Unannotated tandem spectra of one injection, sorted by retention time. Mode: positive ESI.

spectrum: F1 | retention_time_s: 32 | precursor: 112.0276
MZ | rel_int
75.045 | 15
84.016 | 32
90.016 | 34
90.945 | 6
93.020 | 100
95.061 | 6
99.021 | 32
106.027 | 9
112.032 | 27

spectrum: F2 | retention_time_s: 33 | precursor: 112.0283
MZ | rel_int
84.015 | 19
93.021 | 100
99.021 | 37
102.027 | 11
106.028 | 12
112.028 | 100

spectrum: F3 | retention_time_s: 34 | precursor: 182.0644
MZ | rel_int
89.054 | 6
97.966 | 5
98.934 | 6
100.969 | 5
111.951 | 6
113.964 | 18
131.965 | 6
136.065 | 5
141.959 | 13
157.978 | 7
159.968 | 29
164.065 | 11
167.043 | 9
182.067 | 100

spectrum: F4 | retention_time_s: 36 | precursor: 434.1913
MZ | rel_int
137.046 | 11
140.999 | 9
179.036 | 11
208.973 | 15
226.942 | 17
241.028 | 10
244.949 | 20
276.089 | 10
299.181 | 12
325.027 | 12
343.093 | 14
361.061 | 12
379.084 | 9
434.186 | 100

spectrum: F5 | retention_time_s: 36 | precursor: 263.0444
MZ | rel_int
85.033 | 7
87.030 | 8
128.109 | 10
131.057 | 14
170.995 | 15
182.119 | 28
190.072 | 7
200.130 | 73
207.014 | 7
217.009 | 6
218.140 | 9
228.124 | 18
246.133 | 100
247.136 | 11

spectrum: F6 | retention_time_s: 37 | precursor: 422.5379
MZ | rel_int
131.003 | 35
149.013 | 34
152.067 | 30
167.026 | 100
194.983 | 25
223.051 | 25
247.937 | 25
319.990 | 25
349.014 | 25
372.871 | 27
377.018 | 61
378.023 | 51
415.963 | 29
420.209 | 26

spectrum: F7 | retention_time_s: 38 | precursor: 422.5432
MZ | rel_int
112.988 | 49
117.966 | 44
127.040 | 43
131.001 | 56
151.010 | 52
153.036 | 62
167.027 | 100
246.931 | 51
254.919 | 44
259.104 | 46
265.952 | 56
286.121 | 59
329.047 | 73
368.189 | 46

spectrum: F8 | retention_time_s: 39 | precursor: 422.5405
MZ | rel_int
86.975 | 29
100.992 | 18
117.071 | 21
131.003 | 50
140.066 | 21
149.010 | 70
210.926 | 20
221.893 | 20
227.920 | 21
338.150 | 18
349.032 | 22
351.198 | 29
368.022 | 21
377.015 | 100

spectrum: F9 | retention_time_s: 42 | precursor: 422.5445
MZ | rel_int
120.087 | 27
130.987 | 24
186.052 | 25
190.927 | 24
192.076 | 24
247.931 | 27
279.889 | 25
285.080 | 32
340.887 | 29
346.055 | 26
377.017 | 100
377.729 | 32
420.084 | 28
420.179 | 27

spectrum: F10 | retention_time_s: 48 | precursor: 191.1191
MZ | rel_int
109.050 | 4
121.103 | 5
125.984 | 4
131.070 | 5
133.966 | 3
148.074 | 12
159.071 | 4
160.048 | 5
160.076 | 100
161.075 | 4
164.983 | 10
167.981 | 4
172.098 | 4
191.117 | 27

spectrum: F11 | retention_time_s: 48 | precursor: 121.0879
MZ | rel_int
77.044 | 21
95.042 | 21
103.055 | 100
116.960 | 16
121.085 | 73

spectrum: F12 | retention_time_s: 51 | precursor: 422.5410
MZ | rel_int
99.985 | 27
111.096 | 29
131.002 | 79
145.029 | 36
149.012 | 79
154.845 | 33
167.019 | 39
275.055 | 28
283.167 | 27
332.980 | 28
338.166 | 28
376.463 | 30
377.015 | 100
386.028 | 32

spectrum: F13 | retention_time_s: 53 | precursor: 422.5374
MZ | rel_int
116.988 | 44
132.005 | 38
139.123 | 60
149.013 | 100
234.056 | 38
245.942 | 58
247.933 | 78
293.148 | 43
302.093 | 38
302.992 | 38
359.086 | 44
376.025 | 43
377.018 | 99
386.020 | 77

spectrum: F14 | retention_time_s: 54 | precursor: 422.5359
MZ | rel_int
112.987 | 49
149.011 | 48
167.010 | 24
167.023 | 43
186.969 | 25
192.913 | 25
221.109 | 25
227.992 | 22
244.923 | 23
257.071 | 22
376.766 | 25
377.019 | 100
382.142 | 25
407.130 | 23

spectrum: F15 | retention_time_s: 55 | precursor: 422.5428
MZ | rel_int
131.000 | 42
149.010 | 99
167.022 | 100
174.134 | 23
227.929 | 25
247.927 | 35
248.159 | 24
338.007 | 21
372.208 | 21
376.222 | 21
376.917 | 27
377.027 | 73
386.018 | 44
396.780 | 22

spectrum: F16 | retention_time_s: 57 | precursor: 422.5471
MZ | rel_int
131.004 | 52
149.013 | 100
167.118 | 33
174.027 | 20
270.980 | 28
273.886 | 22
274.939 | 22
293.016 | 31
331.966 | 28
332.022 | 20
350.183 | 22
374.971 | 26
377.023 | 60
384.117 | 24

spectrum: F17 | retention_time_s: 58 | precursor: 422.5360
MZ | rel_int
131.000 | 54
149.011 | 49
167.022 | 47
242.158 | 31
244.921 | 36
285.957 | 30
289.950 | 30
347.015 | 37
351.970 | 29
353.955 | 42
377.013 | 100
391.970 | 35
395.801 | 39
404.187 | 29

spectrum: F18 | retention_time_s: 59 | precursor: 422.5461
MZ | rel_int
112.994 | 32
131.000 | 100
149.012 | 88
245.944 | 61
253.987 | 20
290.926 | 30
300.144 | 20
310.967 | 28
333.134 | 25
377.019 | 84
377.261 | 23
384.946 | 21
386.022 | 57
414.995 | 22

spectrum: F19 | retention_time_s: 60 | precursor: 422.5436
MZ | rel_int
131.001 | 100
149.015 | 69
167.021 | 25
185.951 | 23
223.045 | 46
265.944 | 26
276.080 | 23
327.047 | 34
349.961 | 23
377.018 | 45
378.077 | 36
380.690 | 28
385.039 | 26
386.042 | 29

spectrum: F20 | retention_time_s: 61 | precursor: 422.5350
MZ | rel_int
117.023 | 29
119.003 | 42
131.001 | 36
149.016 | 85
150.998 | 36
171.090 | 30
243.942 | 56
299.996 | 36
328.989 | 30
341.170 | 31
376.401 | 34
377.015 | 100
386.022 | 43
393.969 | 29

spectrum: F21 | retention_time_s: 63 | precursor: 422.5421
MZ | rel_int
131.001 | 45
149.011 | 100
167.023 | 44
184.084 | 27
201.021 | 25
232.920 | 35
241.948 | 27
285.041 | 39
316.116 | 30
329.033 | 42
331.961 | 31
353.958 | 27
412.065 | 29
420.096 | 29

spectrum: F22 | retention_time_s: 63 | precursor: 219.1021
MZ | rel_int
76.985 | 14
87.083 | 27
90.055 | 19
116.035 | 16
149.012 | 17
182.050 | 24
184.095 | 35
200.109 | 21
202.063 | 22
202.109 | 24
217.105 | 84
219.106 | 100

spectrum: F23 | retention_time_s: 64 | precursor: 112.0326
MZ | rel_int
75.010 | 12
81.010 | 4
82.981 | 6
84.016 | 19
90.013 | 15
90.948 | 4
93.021 | 98
97.966 | 6
99.021 | 43
100.988 | 4
102.025 | 14
103.023 | 21
106.963 | 6
112.029 | 100

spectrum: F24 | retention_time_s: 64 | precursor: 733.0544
MZ | rel_int
115.035 | 48
198.909 | 24
309.949 | 31
403.227 | 22
423.039 | 23
449.071 | 25
486.853 | 27
550.682 | 23
551.971 | 22
622.050 | 46
641.003 | 25
644.013 | 100
645.017 | 33
645.716 | 26

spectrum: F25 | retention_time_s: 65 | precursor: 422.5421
MZ | rel_int
102.945 | 32
111.075 | 31
131.003 | 81
149.008 | 81
167.020 | 77
174.902 | 36
196.967 | 38
231.170 | 47
247.000 | 39
253.077 | 53
310.013 | 42
333.027 | 34
336.885 | 32
377.018 | 100

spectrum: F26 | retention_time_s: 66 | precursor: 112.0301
MZ | rel_int
75.012 | 8
75.044 | 4
84.015 | 22
85.027 | 3
85.063 | 3
90.014 | 4
93.020 | 71
94.016 | 3
97.014 | 4
98.120 | 4
99.021 | 42
102.024 | 4
106.028 | 12
112.030 | 100

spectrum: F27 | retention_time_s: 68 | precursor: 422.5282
MZ | rel_int
123.046 | 14
132.097 | 18
149.013 | 30
167.025 | 28
169.027 | 15
171.142 | 14
243.939 | 16
333.078 | 19
341.870 | 16
351.946 | 27
376.459 | 43
376.667 | 14
377.025 | 100
397.026 | 30

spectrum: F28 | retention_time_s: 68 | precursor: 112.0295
MZ | rel_int
81.009 | 5
82.978 | 3
84.017 | 20
90.015 | 18
93.021 | 90
99.019 | 40
100.026 | 5
102.020 | 8
103.025 | 6
106.028 | 5
112.028 | 100

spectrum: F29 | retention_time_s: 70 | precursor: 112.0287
MZ | rel_int
75.011 | 18
84.015 | 6
88.947 | 5
90.016 | 12
93.022 | 92
93.087 | 6
99.020 | 44
112.029 | 100

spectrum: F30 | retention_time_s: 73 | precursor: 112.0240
MZ | rel_int
75.012 | 22
82.981 | 17
83.051 | 11
84.017 | 41
90.015 | 19
93.021 | 100
93.893 | 7
99.019 | 62
102.025 | 18
106.025 | 14

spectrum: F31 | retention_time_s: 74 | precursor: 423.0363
MZ | rel_int
112.992 | 35
117.057 | 26
131.000 | 56
149.012 | 47
185.039 | 26
247.932 | 41
311.010 | 27
326.824 | 27
329.241 | 27
364.994 | 26
376.674 | 38
377.014 | 100
386.024 | 27
393.972 | 50

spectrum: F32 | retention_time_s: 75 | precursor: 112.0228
MZ | rel_int
75.010 | 20
81.007 | 4
81.089 | 9
82.978 | 5
84.017 | 46
88.017 | 6
90.015 | 18
93.021 | 100
94.014 | 6
97.023 | 5
99.021 | 71
100.013 | 6
102.027 | 11
106.028 | 10

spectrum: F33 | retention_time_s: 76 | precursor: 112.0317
MZ | rel_int
84.014 | 8
90.016 | 8
93.021 | 77
93.111 | 8
99.019 | 40
108.028 | 5
112.028 | 100

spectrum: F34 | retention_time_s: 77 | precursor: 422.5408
MZ | rel_int
131.002 | 100
149.011 | 68
243.941 | 34
246.923 | 22
247.933 | 32
259.106 | 23
265.945 | 29
267.946 | 28
352.046 | 27
376.247 | 34
377.022 | 87
385.379 | 22
413.979 | 22
420.192 | 29

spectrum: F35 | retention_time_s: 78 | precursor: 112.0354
MZ | rel_int
75.043 | 5
84.014 | 33
88.952 | 4
90.015 | 6
92.886 | 5
93.020 | 100
97.007 | 10
97.023 | 4
99.021 | 70
100.990 | 7
102.027 | 9
103.025 | 6

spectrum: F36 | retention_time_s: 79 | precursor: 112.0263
MZ | rel_int
75.013 | 9
84.016 | 34
88.998 | 7
89.951 | 5
90.016 | 18
93.021 | 100
93.057 | 6
94.020 | 15
98.998 | 7
99.020 | 66
103.023 | 27
104.029 | 5
106.030 | 14
112.029 | 84

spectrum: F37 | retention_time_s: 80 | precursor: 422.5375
MZ | rel_int
131.002 | 26
149.010 | 38
167.024 | 18
223.043 | 10
250.916 | 11
303.002 | 12
331.959 | 10
331.983 | 13
376.736 | 12
377.016 | 100
386.000 | 10
386.026 | 20
390.650 | 13
397.025 | 18

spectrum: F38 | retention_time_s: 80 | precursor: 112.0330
MZ | rel_int
75.010 | 21
82.983 | 10
84.020 | 15
90.014 | 22
93.021 | 84
95.012 | 7
99.021 | 66
102.026 | 9
103.026 | 10
106.026 | 11
108.026 | 9
112.030 | 100

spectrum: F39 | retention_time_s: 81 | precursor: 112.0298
MZ | rel_int
82.980 | 6
84.015 | 9
84.056 | 5
89.942 | 4
90.016 | 4
93.021 | 100
99.023 | 18
102.028 | 5
103.025 | 8
106.027 | 6
112.027 | 33

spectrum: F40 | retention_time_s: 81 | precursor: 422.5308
MZ | rel_int
112.991 | 50
131.003 | 70
149.012 | 100
167.021 | 40
212.916 | 52
247.930 | 45
272.945 | 22
307.953 | 23
324.922 | 25
375.435 | 29
377.018 | 96
385.473 | 24
386.021 | 78
416.966 | 23

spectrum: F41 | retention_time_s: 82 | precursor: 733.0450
MZ | rel_int
115.047 | 11
130.999 | 9
149.017 | 8
289.952 | 9
377.018 | 9
423.002 | 12
535.823 | 10
540.015 | 8
546.807 | 8
622.032 | 26
623.030 | 13
640.995 | 10
644.012 | 100
645.006 | 14

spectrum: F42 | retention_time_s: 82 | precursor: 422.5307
MZ | rel_int
112.989 | 49
131.004 | 54
143.985 | 27
149.013 | 48
167.023 | 58
237.956 | 31
243.941 | 24
245.939 | 40
247.932 | 23
274.934 | 38
287.953 | 27
376.662 | 30
377.017 | 100
415.986 | 27

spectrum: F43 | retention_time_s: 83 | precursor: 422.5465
MZ | rel_int
98.975 | 44
131.003 | 100
149.014 | 54
167.024 | 43
206.970 | 48
246.920 | 45
255.900 | 31
287.953 | 39
331.943 | 40
375.971 | 31
377.019 | 59
378.030 | 39
386.020 | 64
403.174 | 45

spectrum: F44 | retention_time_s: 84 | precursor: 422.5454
MZ | rel_int
131.002 | 60
137.012 | 18
147.080 | 29
149.013 | 53
153.000 | 18
167.028 | 32
267.947 | 22
289.985 | 23
333.027 | 20
376.712 | 22
377.014 | 100
378.016 | 24
384.170 | 22
386.021 | 29

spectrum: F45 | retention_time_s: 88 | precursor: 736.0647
MZ | rel_int
112.032 | 7
115.036 | 26
130.999 | 11
268.727 | 18
292.992 | 12
387.038 | 9
540.025 | 8
601.939 | 7
622.034 | 30
623.018 | 9
643.930 | 10
644.008 | 100
645.016 | 28
691.642 | 10

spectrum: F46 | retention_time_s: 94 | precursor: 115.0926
MZ | rel_int
90.947 | 62
97.086 | 33
115.096 | 100

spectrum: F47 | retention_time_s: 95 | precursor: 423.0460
MZ | rel_int
112.997 | 33
115.111 | 20
131.001 | 41
149.010 | 26
167.025 | 21
206.973 | 27
245.940 | 31
305.046 | 20
324.235 | 26
376.434 | 21
377.019 | 100
379.809 | 19
380.164 | 24
386.026 | 33

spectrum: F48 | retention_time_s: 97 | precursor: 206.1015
MZ | rel_int
113.031 | 4
117.057 | 11
118.065 | 5
134.083 | 4
143.075 | 4
145.957 | 3
146.059 | 42
147.065 | 6
150.040 | 3
160.098 | 3
188.070 | 100
189.072 | 13

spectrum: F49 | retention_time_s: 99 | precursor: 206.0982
MZ | rel_int
118.064 | 10
135.085 | 4
143.069 | 6
144.081 | 5
146.061 | 43
159.092 | 10
170.062 | 7
188.072 | 100
189.071 | 8

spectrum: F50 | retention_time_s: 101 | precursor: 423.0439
MZ | rel_int
131.000 | 100
149.015 | 84
167.028 | 26
221.032 | 17
245.939 | 30
246.913 | 27
247.929 | 19
263.002 | 23
265.944 | 21
298.897 | 20
342.944 | 22
376.717 | 19
377.020 | 85
386.020 | 56

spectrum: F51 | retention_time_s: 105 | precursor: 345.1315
MZ | rel_int
84.081 | 42
111.042 | 48
138.090 | 44
150.056 | 44
171.063 | 52
227.143 | 48
228.132 | 50
233.049 | 47
257.099 | 83
273.150 | 47
284.125 | 100
302.114 | 78
327.108 | 48
343.204 | 55

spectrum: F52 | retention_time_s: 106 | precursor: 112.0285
MZ | rel_int
75.010 | 14
75.047 | 6
81.014 | 3
84.016 | 18
85.017 | 3
90.016 | 8
93.020 | 88
99.020 | 43
100.020 | 4
103.025 | 5
106.029 | 8
107.033 | 4
112.029 | 100

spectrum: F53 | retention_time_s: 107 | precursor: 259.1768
MZ | rel_int
115.084 | 6
131.001 | 26
149.013 | 7
158.091 | 8
160.941 | 6
166.979 | 8
167.020 | 8
175.123 | 11
184.989 | 22
202.995 | 7
212.764 | 8
223.052 | 25
242.155 | 8
259.175 | 100

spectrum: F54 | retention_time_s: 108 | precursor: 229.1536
MZ | rel_int
86.097 | 61
116.070 | 100
117.067 | 9
132.098 | 8
142.123 | 7
145.938 | 9
175.148 | 9
180.995 | 9
193.136 | 8
199.007 | 7
200.135 | 10
205.983 | 12
222.102 | 8
229.156 | 71

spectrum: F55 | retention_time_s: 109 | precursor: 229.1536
MZ | rel_int
86.098 | 75
116.071 | 84
118.089 | 6
137.057 | 6
163.943 | 10
174.049 | 8
186.925 | 12
190.966 | 16
193.047 | 8
198.014 | 6
209.056 | 19
210.070 | 8
225.949 | 6
229.155 | 100

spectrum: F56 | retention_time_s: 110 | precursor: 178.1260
MZ | rel_int
86.975 | 12
107.045 | 17
119.000 | 12
119.050 | 14
129.971 | 13
131.000 | 33
141.095 | 12
141.979 | 9
149.014 | 100
149.049 | 13
153.958 | 16
155.988 | 12
158.956 | 15
167.023 | 21

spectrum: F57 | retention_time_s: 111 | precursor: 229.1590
MZ | rel_int
86.097 | 85
87.098 | 12
98.071 | 9
114.974 | 11
116.070 | 100
117.937 | 9
129.106 | 12
156.984 | 8
183.950 | 7
186.949 | 10
196.893 | 9
205.970 | 23
211.126 | 10
212.038 | 7

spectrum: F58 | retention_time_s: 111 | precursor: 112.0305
MZ | rel_int
75.049 | 5
84.017 | 14
90.017 | 12
93.021 | 100
94.019 | 4
97.009 | 6
98.009 | 4
99.021 | 24
100.989 | 6
103.003 | 4
105.027 | 4
107.013 | 4
112.027 | 35

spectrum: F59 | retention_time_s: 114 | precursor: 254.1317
MZ | rel_int
87.042 | 8
89.059 | 58
103.040 | 53
117.074 | 6
121.086 | 24
131.073 | 20
133.087 | 32
147.067 | 15
151.096 | 16
195.121 | 9
207.122 | 50
208.123 | 6
235.110 | 9
239.149 | 100

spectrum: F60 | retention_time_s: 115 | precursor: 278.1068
MZ | rel_int
132.077 | 12
155.063 | 15
160.976 | 14
184.932 | 10
184.953 | 17
220.035 | 12
243.099 | 13
247.915 | 15
248.943 | 12
258.114 | 11
259.126 | 13
266.956 | 15
276.117 | 100
278.107 | 16

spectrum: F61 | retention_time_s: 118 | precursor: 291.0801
MZ | rel_int
112.093 | 9
139.041 | 9
140.016 | 9
153.055 | 18
196.211 | 10
208.075 | 11
220.998 | 8
221.066 | 10
225.139 | 9
228.934 | 8
231.090 | 13
233.028 | 9
254.055 | 9
289.088 | 100

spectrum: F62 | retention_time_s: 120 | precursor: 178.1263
MZ | rel_int
91.051 | 15
92.057 | 6
119.048 | 15
131.002 | 32
133.034 | 6
134.066 | 10
140.046 | 25
149.015 | 7
155.057 | 6
156.106 | 9
178.122 | 100

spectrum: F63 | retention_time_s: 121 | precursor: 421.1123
MZ | rel_int
131.005 | 9
145.023 | 8
147.112 | 9
149.013 | 17
167.022 | 20
168.027 | 8
175.011 | 8
245.872 | 8
267.952 | 9
269.941 | 9
283.062 | 9
374.678 | 9
377.016 | 32
421.114 | 100

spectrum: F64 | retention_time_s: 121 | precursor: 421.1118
MZ | rel_int
122.060 | 10
131.000 | 38
149.011 | 19
167.024 | 16
223.056 | 10
239.084 | 14
246.924 | 13
329.954 | 13
348.924 | 12
367.063 | 12
371.016 | 11
378.179 | 11
386.027 | 12
421.113 | 100

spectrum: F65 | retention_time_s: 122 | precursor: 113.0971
MZ | rel_int
84.015 | 29
90.948 | 15
93.003 | 17
93.021 | 100
94.024 | 8
95.085 | 13
96.091 | 10
99.021 | 46
100.951 | 18
100.993 | 5
113.095 | 19

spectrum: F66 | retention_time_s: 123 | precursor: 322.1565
MZ | rel_int
120.082 | 3
246.989 | 3
303.142 | 100
304.148 | 7
322.154 | 22

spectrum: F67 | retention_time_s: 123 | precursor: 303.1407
MZ | rel_int
115.039 | 8
144.126 | 8
182.126 | 7
183.136 | 7
186.157 | 9
207.062 | 8
213.009 | 7
219.210 | 8
225.101 | 9
246.110 | 8
283.169 | 15
295.169 | 7
300.209 | 10
303.143 | 100

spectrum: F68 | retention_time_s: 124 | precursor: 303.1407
MZ | rel_int
86.097 | 5
158.112 | 5
189.117 | 5
192.951 | 5
207.072 | 5
211.084 | 7
212.083 | 5
213.138 | 6
223.036 | 6
245.091 | 4
245.155 | 5
256.129 | 6
286.145 | 7
303.141 | 100

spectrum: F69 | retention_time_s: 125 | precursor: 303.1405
MZ | rel_int
136.075 | 6
151.998 | 6
152.829 | 6
164.990 | 6
189.122 | 6
192.062 | 5
200.050 | 5
218.092 | 7
222.128 | 6
234.088 | 8
249.915 | 5
286.167 | 6
291.923 | 5
303.141 | 100

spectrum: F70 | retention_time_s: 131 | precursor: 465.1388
MZ | rel_int
131.002 | 4
151.013 | 10
164.934 | 6
193.043 | 8
220.976 | 7
244.108 | 5
274.083 | 5
285.134 | 4
292.927 | 6
313.165 | 5
335.168 | 6
432.416 | 7
445.157 | 5
465.138 | 100

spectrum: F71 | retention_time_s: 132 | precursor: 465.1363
MZ | rel_int
142.061 | 8
162.987 | 7
195.069 | 7
205.083 | 12
247.933 | 7
292.859 | 8
298.015 | 7
328.150 | 7
353.071 | 8
361.096 | 7
389.028 | 7
407.103 | 10
447.118 | 10
465.142 | 100

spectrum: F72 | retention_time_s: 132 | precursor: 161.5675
MZ | rel_int
91.023 | 14
93.020 | 39
100.989 | 14
113.037 | 36
117.034 | 16
120.000 | 22
126.039 | 45
135.047 | 77
137.010 | 41
139.054 | 100
145.016 | 30
148.058 | 92
149.060 | 22
151.028 | 20

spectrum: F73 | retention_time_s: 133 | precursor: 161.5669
MZ | rel_int
100.992 | 11
112.028 | 30
119.002 | 15
126.041 | 22
135.051 | 25
139.052 | 74
142.999 | 11
143.964 | 8
145.008 | 9
146.021 | 8
148.058 | 100
149.007 | 11
149.049 | 13
150.056 | 13

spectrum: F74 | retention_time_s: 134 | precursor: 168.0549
MZ | rel_int
84.959 | 9
100.992 | 3
124.090 | 3
126.043 | 19
135.045 | 6
139.052 | 25
141.029 | 5
145.015 | 3
148.027 | 4
148.067 | 4
149.008 | 4
149.027 | 5
149.059 | 3
168.056 | 100

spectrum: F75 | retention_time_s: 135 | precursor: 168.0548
MZ | rel_int
84.958 | 15
102.973 | 11
130.997 | 7
134.030 | 9
137.014 | 8
139.051 | 26
144.955 | 7
145.018 | 10
146.967 | 7
147.036 | 12
148.057 | 42
163.027 | 7
166.016 | 9
168.055 | 100

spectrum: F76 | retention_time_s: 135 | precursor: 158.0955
MZ | rel_int
84.015 | 12
90.953 | 7
93.020 | 10
99.020 | 6
111.998 | 7
112.029 | 53
112.991 | 5
121.032 | 16
125.001 | 10
131.075 | 5
143.073 | 54
149.012 | 5
158.096 | 100

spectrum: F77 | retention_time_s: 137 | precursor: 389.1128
MZ | rel_int
110.076 | 9
124.116 | 9
138.088 | 9
167.031 | 9
179.040 | 17
205.018 | 19
223.028 | 22
241.043 | 41
262.123 | 10
297.069 | 37
315.072 | 100
353.144 | 10
380.078 | 10
387.229 | 32

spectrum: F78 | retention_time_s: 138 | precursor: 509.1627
MZ | rel_int
131.005 | 7
182.060 | 5
185.104 | 5
189.073 | 4
191.039 | 5
231.063 | 5
233.950 | 4
257.983 | 6
280.078 | 6
285.135 | 4
300.109 | 5
349.178 | 6
385.146 | 5
509.167 | 100

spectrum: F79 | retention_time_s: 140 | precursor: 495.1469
MZ | rel_int
117.072 | 4
149.010 | 4
228.999 | 5
264.016 | 5
331.170 | 11
372.854 | 4
373.054 | 5
376.370 | 5
382.145 | 6
415.186 | 5
493.125 | 5
493.249 | 9
493.289 | 5
495.149 | 100

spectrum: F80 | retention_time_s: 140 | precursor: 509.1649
MZ | rel_int
196.121 | 6
214.019 | 5
230.038 | 6
311.193 | 6
322.188 | 5
327.208 | 7
370.157 | 6
396.917 | 6
429.181 | 9
431.174 | 8
463.202 | 5
494.210 | 7
507.234 | 11
509.162 | 100

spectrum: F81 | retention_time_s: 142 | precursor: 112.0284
MZ | rel_int
75.010 | 25
80.880 | 5
84.015 | 18
86.977 | 9
90.016 | 10
93.020 | 100
97.028 | 6
98.971 | 5
99.021 | 71
100.015 | 3
103.023 | 6
106.030 | 23
108.027 | 4
112.028 | 88

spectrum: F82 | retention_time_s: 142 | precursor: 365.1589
MZ | rel_int
363.163 | 100
365.158 | 29

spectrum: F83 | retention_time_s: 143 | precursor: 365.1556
MZ | rel_int
305.156 | 8
363.162 | 100
365.158 | 83

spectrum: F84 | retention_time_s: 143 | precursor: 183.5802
MZ | rel_int
126.047 | 14
131.972 | 8
132.021 | 6
137.007 | 5
139.052 | 37
143.006 | 9
144.002 | 5
145.016 | 20
148.058 | 20
152.062 | 7
160.057 | 5
161.065 | 100
162.067 | 7
163.027 | 23

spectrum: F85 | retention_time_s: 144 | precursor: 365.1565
MZ | rel_int
305.157 | 15
363.162 | 100
365.159 | 15

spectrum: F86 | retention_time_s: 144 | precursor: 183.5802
MZ | rel_int
81.031 | 6
95.088 | 9
97.968 | 14
125.018 | 7
126.042 | 9
134.930 | 8
139.052 | 17
141.959 | 21
145.018 | 21
147.050 | 7
148.058 | 28
161.065 | 100
163.028 | 25
181.038 | 15

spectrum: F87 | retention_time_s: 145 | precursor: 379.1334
MZ | rel_int
136.074 | 3
169.023 | 3
207.055 | 4
208.975 | 3
220.029 | 3
251.078 | 3
319.135 | 12
377.140 | 100
377.239 | 4
379.134 | 69

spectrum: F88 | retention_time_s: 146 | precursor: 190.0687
MZ | rel_int
126.039 | 6
127.054 | 6
139.050 | 6
145.089 | 6
148.060 | 15
152.060 | 5
154.960 | 5
161.064 | 49
163.026 | 8
163.976 | 6
167.976 | 7
180.979 | 5
181.044 | 6
190.069 | 100

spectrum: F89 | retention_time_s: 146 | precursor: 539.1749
MZ | rel_int
143.053 | 6
157.074 | 5
160.080 | 5
197.011 | 6
200.099 | 6
201.138 | 5
271.119 | 5
282.187 | 5
308.157 | 5
310.178 | 6
412.253 | 6
419.230 | 14
420.229 | 6
539.174 | 100

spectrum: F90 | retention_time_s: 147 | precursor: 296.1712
MZ | rel_int
86.095 | 11
103.038 | 76
131.071 | 18
133.089 | 26
147.064 | 23
163.095 | 15
177.111 | 15
178.129 | 13
191.090 | 22
207.137 | 14
221.054 | 11
251.151 | 21
279.142 | 83
296.169 | 100

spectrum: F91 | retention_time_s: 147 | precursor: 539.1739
MZ | rel_int
149.011 | 3
290.970 | 4
294.988 | 3
322.089 | 4
338.071 | 3
341.127 | 4
365.238 | 4
419.226 | 7
438.241 | 5
464.126 | 4
505.267 | 4
519.248 | 5
537.234 | 4
539.174 | 100

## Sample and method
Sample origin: Homo sapiens
MS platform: maXis
Study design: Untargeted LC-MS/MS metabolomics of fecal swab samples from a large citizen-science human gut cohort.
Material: feces
Extract: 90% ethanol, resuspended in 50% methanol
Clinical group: healthy
Study: AmericanGut3K dataset
MassIVE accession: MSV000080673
